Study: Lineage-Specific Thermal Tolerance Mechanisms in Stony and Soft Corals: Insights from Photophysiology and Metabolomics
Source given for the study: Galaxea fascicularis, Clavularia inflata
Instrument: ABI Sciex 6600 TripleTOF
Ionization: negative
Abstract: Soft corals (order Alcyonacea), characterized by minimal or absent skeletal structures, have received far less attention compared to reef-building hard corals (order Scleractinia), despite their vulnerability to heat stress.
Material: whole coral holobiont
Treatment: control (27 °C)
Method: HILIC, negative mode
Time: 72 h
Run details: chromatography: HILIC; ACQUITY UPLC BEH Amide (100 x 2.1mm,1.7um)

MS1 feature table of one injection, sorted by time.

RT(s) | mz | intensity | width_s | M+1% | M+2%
330 | 154.915 | 5.2e3 | 12 | - | -
330 | 245.042 | 4.0e3 | 4 | - | -
331 | 977.477 | 3.4e3 | 6 | 51 | -
331 | 418.810 | 1.9e3 | 13 | - | -
331 | 320.834 | 2.3e3 | 14 | - | -
332 | 237.061 | 7.7e3 | 4 | 8 | -
332 | 220.886 | 4.3e3 | 15 | - | -
332 | 783.134 | 2.6e3 | 4 | - | -
332 | 175.072 | 1.9e3 | 5 | - | -
333 | 647.202 | 3.1e4 | 4 | 29 | 6
333 | 685.157 | 1.3e4 | 4 | 25 | 12
333 | 625.136 | 3.9e3 | 4 | - | -
333 | 745.178 | 2.9e3 | 4 | 24 | -
333 | 254.867 | 2.9e3 | 6 | - | -
333 | 650.176 | 1.1e4 | 4 | 22 | 6
333 | 895.525 | 2.5e3 | 3 | - | -
333 | 238.884 | 2.0e3 | 3 | - | -
335 | 485.306 | 4.4e3 | 4 | 27 | -
336 | 135.029 | 7.7e3 | 28 | - | -
336 | 209.032 | 3.6e3 | 3 | - | -
336 | 251.044 | 2.6e3 | 4 | - | -
336 | 153.066 | 7.9e3 | 4 | - | -
336 | 539.330 | 4.9e3 | 4 | 18 | -
336 | 401.225 | 3.8e3 | 4 | - | -
336 | 179.056 | 2.8e3 | 7 | - | -
336 | 500.210 | 2.1e3 | 3 | - | -
336 | 154.062 | 1.9e3 | 14 | - | -
336 | 475.213 | 1.9e3 | 5 | - | -
337 | 515.318 | 3.3e4 | 6 | 26 | 4
337 | 299.087 | 1.6e4 | 4 | 12 | 15
337 | 718.251 | 4.2e3 | 4 | 19 | -
337 | 322.091 | 4.0e3 | 3 | - | -
337 | 216.098 | 2.6e3 | 3 | - | -
337 | 239.076 | 2.0e3 | 5 | - | -
338 | 88.040 | 1.3e4 | 4 | - | -
338 | 130.061 | 1.2e4 | 4 | - | -
338 | 168.017 | 5.0e3 | 4 | - | -
338 | 212.054 | 2.7e3 | 5 | - | -
338 | 483.193 | 2.4e3 | 4 | 20 | -
338 | 228.033 | 1.9e3 | 3 | - | -
338 | 283.112 | 1.3e4 | 4 | - | -
338 | 667.412 | 2.6e3 | 4 | 33 | -
338 | 450.196 | 1.9e3 | 6 | 29 | -
339 | 397.011 | 4.8e3 | 2 | - | -
339 | 227.103 | 2.4e3 | 3 | - | -
339 | 472.244 | 2.1e3 | 6 | - | -
339 | 165.019 | 2.2e4 | 3 | 8 | -
339 | 121.029 | 1.3e4 | 3 | 7 | -
339 | 556.344 | 7.9e3 | 4 | 32 | 7
339 | 290.071 | 3.4e3 | 4 | 20 | -
339 | 396.126 | 2.7e3 | 11 | - | -
339 | 374.167 | 2.6e3 | 4 | 22 | -
339 | 157.123 | 2.3e3 | 24 | - | -
339 | 404.176 | 2.1e3 | 6 | - | -
339 | 148.007 | 1.9e3 | 3 | - | -
340 | 259.129 | 2.1e4 | 4 | 10 | -
340 | 232.045 | 1.1e4 | 3 | - | -
340 | 142.087 | 2.5e3 | 4 | - | -
340 | 444.280 | 2.4e3 | 4 | 15 | -
340 | 241.119 | 2.3e3 | 4 | - | -
340 | 600.369 | 2.0e3 | 9 | 35 | -
341 | 439.092 | 4.4e3 | 5 | 18 | 7
342 | 372.188 | 9.8e3 | 4 | - | -
342 | 227.049 | 8.5e3 | 3 | - | -
342 | 245.059 | 7.2e3 | 3 | 14 | -
342 | 60.993 | 6.8e3 | 55 | - | -
342 | 179.048 | 4.0e3 | 3 | - | -
342 | 285.028 | 3.3e3 | 11 | - | -
342 | 588.312 | 2.4e3 | 4 | 23 | -
342 | 609.371 | 2.2e3 | 4 | - | -
343 | 114.936 | 3.9e3 | 92 | - | -
343 | 489.230 | 3.6e3 | 4 | 28 | -
343 | 152.036 | 3.4e3 | 9 | - | -
343 | 414.271 | 2.8e3 | 6 | - | -
343 | 683.409 | 2.1e3 | 7 | 38 | -
343 | 343.161 | 2.0e3 | 6 | - | -
343 | 94.980 | 2.6e3 | 37 | - | -
344 | 187.108 | 1.8e4 | 4 | 10 | -
344 | 130.051 | 4.1e3 | 7 | - | -
344 | 259.013 | 2.7e3 | 3 | - | -
344 | 160.097 | 2.3e3 | 4 | - | -
345 | 157.062 | 2.7e4 | 4 | 9 | -
345 | 146.082 | 9.8e3 | 4 | 8 | -
345 | 220.118 | 8.4e3 | 4 | 7 | -
345 | 76.970 | 8.0e3 | 63 | - | -
345 | 225.098 | 4.8e3 | 3 | - | -
345 | 222.098 | 2.8e3 | 4 | - | -
345 | 101.024 | 2.4e3 | 4 | - | -
346 | 186.088 | 1.6e4 | 4 | - | -
346 | 195.050 | 6.8e3 | 13 | 7 | -
346 | 118.051 | 5.3e3 | 5 | - | -
346 | 168.077 | 4.2e3 | 4 | - | -
346 | 248.076 | 2.1e3 | 2 | - | -
347 | 221.060 | 2.3e3 | 4 | - | -
347 | 330.166 | 2.0e3 | 5 | - | -
347 | 93.045 | 2.0e3 | 4 | - | -
348 | 258.182 | 7.9e3 | 7 | 11 | -
348 | 337.905 | 7.2e3 | 24 | - | -
348 | 421.170 | 4.2e3 | 2 | - | -
348 | 218.030 | 4.1e3 | 2 | - | -
348 | 339.903 | 3.1e3 | 24 | - | -
348 | 445.223 | 3.1e3 | 2 | - | -
348 | 438.208 | 1.9e3 | 4 | - | -
348 | 61.988 | 1.3e4 | 19 | - | -
348 | 149.072 | 6.9e3 | 5 | 8 | -
348 | 152.986 | 1.9e3 | 2 | - | -
349 | 179.979 | 8.6e3 | 4 | - | -
349 | 148.007 | 2.7e3 | 3 | - | -
349 | 629.360 | 2.1e3 | 4 | - | -
349 | 225.088 | 4.2e3 | 2 | - | -
349 | 265.079 | 2.2e3 | 6 | - | -
350 | 265.147 | 7.5e3 | 23 | 11 | -
350 | 339.035 | 6.1e3 | 4 | 12 | -
350 | 399.053 | 4.3e3 | 2 | - | -
350 | 316.051 | 3.9e3 | 3 | - | -
350 | 600.334 | 2.9e3 | 4 | - | -
350 | 685.426 | 2.6e3 | 2 | - | -
350 | 421.029 | 2.6e3 | 3 | - | -
350 | 355.008 | 2.3e3 | 2 | - | -
350 | 325.095 | 2.1e3 | 4 | - | -
351 | 158.045 | 1.4e4 | 5 | 5 | -
351 | 642.344 | 2.1e4 | 4 | 32 | 6
351 | 335.061 | 5.7e3 | 4 | 7 | -
351 | 196.108 | 4.2e3 | 4 | - | -
351 | 602.348 | 3.8e3 | 3 | - | -
351 | 209.066 | 3.6e3 | 2 | - | -
351 | 641.399 | 3.4e3 | 4 | - | -
351 | 263.071 | 2.3e3 | 4 | - | -
352 | 404.103 | 1.0e4 | 2 | 13 | -
352 | 277.085 | 3.8e3 | 4 | - | -
352 | 194.905 | 3.0e3 | 4 | - | -
352 | 222.914 | 2.5e3 | 2 | - | -
353 | 341.108 | 3.1e4 | 4 | 13 | -
353 | 401.128 | 4.0e3 | 3 | - | -
353 | 166.957 | 4.0e3 | 3 | - | -
353 | 240.964 | 3.0e3 | 4 | - | -
353 | 180.027 | 2.1e3 | 4 | - | -
354 | 294.903 | 3.3e4 | 3 | - | -
354 | 228.931 | 3.3e4 | 3 | - | -
354 | 400.867 | 2.8e4 | 3 | - | -
354 | 334.896 | 2.1e4 | 3 | - | -
354 | 440.860 | 1.4e4 | 3 | - | -
354 | 122.967 | 8.5e3 | 3 | - | -
354 | 423.109 | 4.4e3 | 3 | - | -
354 | 272.920 | 4.1e3 | 3 | - | -
354 | 100.985 | 3.0e3 | 3 | - | -
354 | 322.966 | 2.8e3 | 4 | - | -
354 | 256.995 | 2.2e3 | 3 | - | -
354 | 505.113 | 2.1e3 | 3 | - | -
354 | 310.935 | 3.7e4 | 4 | - | -
354 | 376.906 | 3.1e4 | 3 | - | -
354 | 458.907 | 2.9e4 | 3 | 10 | -
354 | 498.900 | 2.0e4 | 3 | - | -
354 | 416.898 | 2.0e4 | 3 | - | -
354 | 482.869 | 1.9e4 | 3 | - | -
354 | 164.978 | 1.7e4 | 6 | - | -
354 | 588.833 | 1.4e4 | 3 | - | -
354 | 522.862 | 1.2e4 | 3 | - | -
354 | 506.830 | 1.2e4 | 3 | - | -
354 | 824.726 | 1.1e4 | 3 | - | -
354 | 546.823 | 8.8e3 | 3 | - | -
354 | 628.826 | 8.6e3 | 3 | - | -
354 | 840.752 | 7.7e3 | 2 | - | -
354 | 718.758 | 7.2e3 | 3 | - | -
354 | 882.767 | 7.2e3 | 3 | - | -
354 | 930.688 | 6.3e3 | 3 | - | -
354 | 652.788 | 6.2e3 | 3 | - | -
354 | 694.797 | 5.8e3 | 4 | - | -
354 | 734.790 | 5.2e3 | 3 | 33 | -
354 | 800.763 | 5.2e3 | 2 | - | -
354 | 946.721 | 5.0e3 | 2 | - | -
354 | 758.752 | 3.3e3 | 3 | - | -
354 | 338.998 | 3.1e3 | 4 | - | -
354 | 144.975 | 2.9e3 | 3 | - | -
354 | 323.019 | 2.8e3 | 4 | - | -
354 | 176.983 | 2.7e3 | 4 | - | -
354 | 420.999 | 2.7e3 | 4 | - | -
354 | 1158.644 | 2.3e3 | 2 | - | -
354 | 1110.720 | 2.3e3 | 3 | - | -
355 | 392.937 | 3.9e4 | 4 | 8 | -
355 | 474.938 | 3.7e4 | 4 | 17 | -
355 | 564.872 | 2.1e4 | 4 | - | -
355 | 686.867 | 1.3e4 | 4 | - | -
355 | 604.864 | 1.1e4 | 4 | - | -
355 | 752.839 | 1.1e4 | 3 | - | -
355 | 670.837 | 1.0e4 | 3 | - | -
355 | 710.831 | 6.1e3 | 3 | - | -
355 | 470.993 | 5.9e3 | 6 | - | -
355 | 776.801 | 5.9e3 | 3 | - | -
355 | 299.005 | 5.5e3 | 14 | - | -
355 | 940.810 | 5.4e3 | 4 | - | -
355 | 858.808 | 4.5e3 | 3 | - | -
355 | 154.946 | 4.4e3 | 2 | - | -
355 | 486.971 | 4.3e3 | 4 | - | -
355 | 172.957 | 4.2e3 | 2 | - | -
355 | 898.797 | 3.8e3 | 3 | - | -
355 | 816.793 | 3.5e3 | 2 | - | -
355 | 405.023 | 3.2e3 | 4 | - | -
355 | 1046.765 | 3.0e3 | 2 | - | -
355 | 1070.737 | 2.9e3 | 3 | - | -
